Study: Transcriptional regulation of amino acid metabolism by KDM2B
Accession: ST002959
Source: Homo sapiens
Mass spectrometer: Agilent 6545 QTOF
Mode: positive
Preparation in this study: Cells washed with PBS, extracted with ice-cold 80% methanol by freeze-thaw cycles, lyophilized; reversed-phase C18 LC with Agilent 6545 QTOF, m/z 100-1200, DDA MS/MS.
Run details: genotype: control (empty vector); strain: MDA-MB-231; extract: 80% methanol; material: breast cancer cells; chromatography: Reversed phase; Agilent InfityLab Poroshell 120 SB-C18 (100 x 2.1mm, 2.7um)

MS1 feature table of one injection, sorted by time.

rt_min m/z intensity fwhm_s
13.94 478.205 3.7e5 5
13.94 346.127 1.9e5 4
13.95 201.127 3.7e5 6
13.95 433.331 3.3e5 102
13.95 151.148 2.6e5 7
13.95 213.159 1.8e5 12
13.96 260.185 9.7e5 5
13.96 197.153 3.7e5 25
13.97 288.289 8.3e5 6
13.97 235.132 4.2e5 4
13.97 161.059 2.3e5 5
13.97 94.065 2.2e5 108
13.97 283.262 1.9e5 60
13.99 338.158 3.3e5 4
13.99 287.268 2.5e5 4
13.99 227.200 2.2e5 10
14.00 215.163 2.0e5 3
14.00 183.137 1.8e5 3
14.01 240.195 2.0e5 6
14.02 277.200 1.1e6 5
14.02 322.258 5.9e5 5
14.02 280.187 3.3e5 5
14.02 267.195 2.5e5 3
14.03 318.226 2.5e5 8
14.04 133.101 1.5e6 15
14.04 177.006 1.8e5 102
14.04 217.121 1.6e5 7
14.05 288.252 3.7e5 4
14.05 316.247 2.9e5 6
14.05 90.092 2.3e5 56
14.05 183.174 1.9e5 8
14.07 200.237 1.6e6 5
14.07 347.268 2.4e5 4
14.08 285.289 9.6e5 4
14.09 271.274 3.5e5 3
14.09 298.273 2.5e5 4
14.11 315.122 1.1e6 6
14.11 360.180 8.3e5 5
14.11 270.261 2.7e5 15
14.14 245.174 9.4e5 4
